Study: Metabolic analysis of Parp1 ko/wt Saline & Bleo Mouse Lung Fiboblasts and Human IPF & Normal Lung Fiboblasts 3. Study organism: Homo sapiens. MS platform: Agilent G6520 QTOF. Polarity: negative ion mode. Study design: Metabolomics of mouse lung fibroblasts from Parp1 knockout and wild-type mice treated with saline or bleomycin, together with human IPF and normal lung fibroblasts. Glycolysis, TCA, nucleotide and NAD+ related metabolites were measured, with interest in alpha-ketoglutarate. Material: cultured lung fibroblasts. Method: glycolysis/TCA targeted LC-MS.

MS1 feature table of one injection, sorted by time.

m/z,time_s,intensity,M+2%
818.051,848,8.3e2,-
641.050,849,3.0e3,-
508.013,849,2.8e3,-
347.001,850,2.4e3,-
310.031,850,1.7e3,-
800.468,850,1.6e3,-
840.031,850,1.3e3,-
135.031,850,1.1e3,-
581.954,850,7.9e2,-
71.014,851,2.9e3,-
124.013,851,1.3e3,-
155.014,852,1.7e3,-
959.986,852,1.4e3,-
778.485,852,1.3e3,-
322.041,852,1.2e3,-
176.037,852,7.6e2,-
828.498,852,7.1e2,-
213.967,853,3.2e3,-
190.045,853,1.9e3,-
620.134,853,1.2e3,-
727.452,853,9.3e2,-
487.097,854,1.1e3,-
523.067,854,8.3e2,-
677.046,855,8.7e2,-
522.026,856,1.6e3,-
456.082,856,1.4e3,-
478.062,856,1.4e3,-
655.064,856,9.6e2,-
579.988,856,7.5e2,-
190.049,857,3.0e3,-
500.047,857,2.7e3,-
402.985,857,1.9e3,-
362.051,857,1.2e3,-
523.076,857,8.9e2,-
642.114,857,8.6e2,-
581.957,857,7.9e2,-
691.062,858,9.7e2,-
713.045,858,8.4e2,-
958.499,858,8.1e2,-
703.412,858,8.1e2,-
785.977,859,2.2e3,-
1080.007,859,7.7e2,-
536.043,860,1.9e3,-
594.000,860,8.3e2,-
227.202,860,8.2e2,-
171.100,860,7.3e2,-
492.080,861,1.8e3,-
705.079,861,1.2e3,-
727.060,861,1.2e3,-
643.431,862,1.7e3,-
675.488,862,8.1e2,-
719.094,864,1.8e3,-
129.087,864,7.3e2,-
375.013,865,1.6e3,-
299.006,865,8.1e2,-
910.112,866,7.4e2,-
169.029,867,2.3e3,-
353.034,867,1.8e3,-
984.001,867,1.4e3,-
375.018,867,1.4e3,-
506.097,867,1.1e3,-
169.031,868,2.6e3,-
208.019,868,2.3e3,-
331.053,868,1.8e3,-
741.077,868,1.6e3,-
856.982,868,9.2e2,-
719.471,868,7.9e2,-
816.496,868,7.4e2,-
814.483,869,1.3e3,-
1062.017,870,2.4e3,-
608.018,870,1.5e3,-
586.036,870,1.0e3,-
1005.970,870,8.9e2,-
184.001,870,8.7e2,-
261.062,870,8.5e2,-
544.052,870,7.4e2,-
648.466,871,2.6e3,-
205.006,871,1.6e3,-
617.417,871,1.5e3,-
285.997,871,7.8e2,-
436.077,873,7.9e2,-
417.002,874,3.2e3,-
115.002,874,1.2e3,-
474.959,874,1.0e3,-
285.941,874,9.7e2,-
285.101,874,7.4e2,-
724.497,874,7.2e2,-
283.944,876,1.5e3,-
755.982,877,9.3e2,-
265.978,877,8.5e2,-
703.414,877,7.3e2,-
116.072,878,1.0e3,-
329.097,878,9.0e2,-
373.059,878,7.7e2,-
142.047,879,8.2e2,-
182.043,880,2.5e3,-
903.458,881,9.8e2,-
807.988,882,2.1e3,-
1042.041,882,1.5e3,-
785.972,882,1.4e3,-
968.003,882,1.3e3,-
305.021,882,1.2e3,-
1005.959,882,9.9e2,-
978.974,882,8.3e2,-
188.937,882,8.1e2,-
253.214,882,8.0e2,-
208.986,884,1.2e3,-
188.939,884,8.8e2,-
129.021,884,8.8e2,-
281.246,885,1.4e3,-
181.008,885,1.0e3,-
134.895,886,1.3e3,-
124.007,886,9.4e2,-
94.925,887,1.0e3,-
227.200,887,1.0e3,-
154.938,888,1.6e3,-
903.958,889,8.3e2,-
92.928,890,1.9e3,-
243.082,890,1.7e3,-
178.976,890,7.3e2,-
78.959,891,2.4e3,-
96.969,893,2.3e3,-
244.062,893,1.6e3,-
249.029,893,1.2e3,-
182.058,894,2.3e3,-
95.962,894,8.3e2,-
220.032,895,2.1e3,-
208.986,895,9.4e2,-
124.005,896,1.1e3,-
285.100,896,7.9e2,-
278.047,897,1.1e3,-
911.459,897,9.0e2,-
122.984,898,2.1e3,-
180.942,899,8.8e2,-
118.968,900,8.3e2,-
249.033,901,1.3e3,-
241.219,901,9.8e2,-
171.137,901,9.0e2,-
911.451,902,7.3e2,-
984.009,903,1.1e3,-
227.199,904,9.0e2,-
959.513,906,8.3e2,-
154.943,908,1.9e3,-
919.454,909,8.7e2,-
129.020,910,1.1e3,-
227.202,913,9.9e2,-
232.924,915,9.9e2,-
256.236,917,2.1e3,-
967.997,918,9.3e2,-
261.057,919,9.6e2,-
121.032,919,9.0e2,-
151.028,920,8.8e2,-
176.042,921,8.0e2,-
249.030,922,1.4e3,-
503.007,922,7.2e2,-
281.244,924,1.2e3,-
239.967,924,7.3e2,-
984.003,925,1.2e3,-
213.943,926,2.0e3,-
607.028,926,1.6e3,-
323.077,927,2.2e3,-
608.050,927,1.8e3,-
142.017,927,1.6e3,-
156.987,927,8.9e2,-
624.026,927,8.1e2,-
420.928,927,7.5e2,-
958.512,927,7.4e2,-
299.003,927,7.3e2,-
481.985,928,2.4e3,-
185.056,928,1.5e3,-
467.032,928,1.3e3,-
786.002,928,8.4e2,-
466.012,929,3.0e3,-
161.993,929,3.0e3,-
203.066,929,2.7e3,-
376.944,929,1.6e3,-
623.003,929,1.4e3,-
241.961,929,1.4e3,-
310.100,929,1.4e3,-
451.112,929,1.0e3,-
237.988,929,9.6e2,-
239.973,929,7.8e2,-
225.053,929,7.8e2,-
274.103,930,3.0e3,-
629.012,930,9.4e2,-
225.049,930,8.9e2,-
366.065,930,8.6e2,-
644.987,930,8.5e2,-
362.966,930,8.4e2,-
420.922,930,7.6e2,-
630.031,930,7.5e2,-
387.116,931,2.9e3,-
460.003,931,2.0e3,-
253.050,931,9.2e2,-
342.072,931,7.9e2,-
360.970,932,2.1e3,-
257.980,932,1.2e3,-
215.941,932,9.3e2,-
378.943,932,9.1e2,-
539.946,932,8.4e2,-
213.944,933,1.9e3,-
285.096,933,8.3e2,-
130.085,933,7.7e2,-
241.058,935,2.6e3,-
135.030,935,8.7e2,-
304.114,936,3.2e3,-
260.088,936,1.0e3,-
755.981,936,8.1e2,-
227.201,936,7.8e2,-
198.968,936,7.4e2,-
249.034,937,1.3e3,-
861.404,938,8.5e2,-
862.400,940,8.1e2,-
249.037,941,2.0e3,-
284.267,942,1.2e3,-
171.043,942,1.1e3,-
218.029,942,9.1e2,-
959.523,943,9.9e2,-
623.347,943,8.0e2,-
621.336,943,7.8e2,-
145.014,944,2.8e3,-
421.067,944,1.9e3,-
171.039,944,1.3e3,-
595.315,944,8.0e2,-
162.038,944,7.7e2,-
454.088,945,1.7e3,-
94.925,945,7.6e2,-
156.990,946,9.8e2,-
258.037,946,7.4e2,-
227.199,947,8.6e2,-
286.912,947,7.4e2,-
239.034,948,2.2e3,-
124.006,948,1.2e3,-
619.431,949,1.2e3,-
439.076,950,1.2e3,-
695.461,950,1.1e3,-
223.018,950,9.2e2,-
171.134,950,7.9e2,-
699.493,950,7.7e2,-
305.018,950,7.3e2,-
673.477,951,2.7e3,-
671.463,951,1.5e3,-
134.894,951,1.2e3,-
284.267,951,1.1e3,-
1042.033,951,9.9e2,-
129.021,951,7.7e2,-
856.976,951,7.3e2,-
208.934,952,1.6e3,-
723.495,952,1.2e3,-
261.057,952,1.2e3,-
286.909,952,1.0e3,-
210.928,952,7.6e2,-
695.465,953,9.9e2,-
217.996,953,7.7e2,-
247.040,955,3.1e3,-
395.255,956,8.4e2,-
409.234,957,2.3e3,-
560.139,957,9.6e2,-
286.913,958,7.7e2,-
393.238,959,1.1e3,-
407.218,959,8.5e2,-
431.227,960,9.0e2,-
723.502,960,8.1e2,-
491.056,960,7.5e2,-
443.972,961,8.7e2,-
469.077,963,1.3e3,-
443.978,963,8.1e2,-
94.979,963,7.8e2,-
701.510,963,7.3e2,-
248.075,964,1.3e3,-
179.045,964,1.0e3,-
723.493,964,7.5e2,-
388.011,965,2.3e3,-
242.078,965,1.2e3,-
238.080,965,1.1e3,-
143.106,965,9.2e2,-
350.040,966,2.5e3,-
659.120,966,1.5e3,-
438.073,966,1.2e3,-
197.056,966,1.2e3,-
459.945,966,1.1e3,-
785.978,966,8.6e2,-
423.972,966,8.4e2,-
737.061,966,8.1e2,-
445.968,966,7.2e2,-
177.033,967,2.0e3,-
171.138,967,8.3e2,-
581.959,967,8.0e2,-
987.183,967,7.6e2,-
978.978,967,7.6e2,-
273.091,968,2.8e3,-
679.104,968,2.5e3,22
274.088,968,1.1e3,-
1003.169,968,9.2e2,36
288.066,969,3.2e3,-
228.098,969,3.1e3,-
254.076,969,3.1e3,-
695.076,969,3.1e3,-
1024.145,969,1.1e3,38
184.109,969,1.0e3,-
155.082,969,9.5e2,-
402.991,969,8.8e2,-
185.055,969,7.3e2,-
253.215,969,7.2e2,-
260.088,970,2.4e3,-
653.113,970,2.4e3,-
986.186,970,1.6e3,-
210.089,970,1.3e3,-
387.019,970,1.3e3,-
153.065,970,1.1e3,-
697.076,970,9.4e2,-
193.054,970,8.9e2,-
310.074,970,8.9e2,-
171.100,970,8.0e2,-
695.079,971,3.4e3,-
1002.163,971,2.0e3,-
964.208,971,1.7e3,37
145.060,971,1.1e3,-
1018.137,971,9.2e2,50
160.007,972,2.0e3,-
689.069,972,1.6e3,-
281.248,972,1.3e3,-
181.059,972,8.1e2,-
366.019,973,2.2e3,-
711.051,973,1.7e3,-
403.986,974,2.5e3,-
696.080,974,1.1e3,-
179.044,974,9.4e2,-
380.007,974,8.3e2,-
198.086,974,7.9e2,-
419.961,974,7.4e2,-
199.075,974,7.2e2,-
156.992,975,9.2e2,-
769.008,975,8.0e2,-
983.196,976,8.3e2,-
354.051,978,1.1e3,-
753.036,978,1.0e3,-
755.987,978,8.8e2,-
381.993,978,8.0e2,-
269.245,979,7.8e2,-
417.963,981,1.5e3,-
143.106,981,1.2e3,-
461.945,981,8.9e2,-
477.922,981,7.3e2,-
208.934,983,1.6e3,-
459.946,983,1.3e3,-
142.019,984,9.1e2,-
487.285,984,7.5e2,-
168.042,985,8.4e2,-
249.031,986,2.0e3,-
1042.036,987,1.4e3,-
261.058,987,1.3e3,-
274.061,987,8.0e2,-
92.928,988,1.0e3,-
171.100,989,8.2e2,-
285.205,989,7.6e2,-
475.918,989,7.5e2,-
318.076,990,1.8e3,-
157.122,990,1.8e3,-
121.032,990,9.5e2,-
192.957,990,8.1e2,-
959.996,991,2.1e3,-
305.023,991,1.0e3,-
245.108,991,8.7e2,-
232.923,992,1.8e3,-
982.296,992,7.9e2,-
299.003,992,7.8e2,-
154.945,993,2.5e3,-
142.998,993,7.8e2,-
92.927,994,1.0e3,-
94.925,994,8.1e2,-
152.938,995,1.3e3,-
189.053,996,1.1e3,-
286.908,997,9.5e2,-
171.135,997,9.5e2,-
142.020,997,8.3e2,-
124.007,997,7.6e2,-
299.008,997,7.6e2,-
132.939,998,8.9e2,-
345.027,999,9.1e2,-
188.056,1000,2.0e3,-
161.044,1001,3.4e3,-
121.029,1001,7.6e2,-
130.051,1002,2.6e3,-
173.078,1002,9.0e2,-
215.127,1002,7.3e2,-
210.027,1003,8.9e2,-
176.044,1003,8.8e2,-
232.003,1003,7.3e2,-
145.050,1004,9.6e2,-
131.034,1006,1.1e3,-
157.003,1008,1.8e3,-
132.935,1008,7.7e2,-
635.118,1009,1.5e3,-
651.101,1009,1.1e3,-
671.096,1009,8.2e2,-
959.995,1010,3.1e3,-
896.016,1010,1.7e3,-
687.075,1010,1.1e3,-
785.979,1010,1.0e3,-
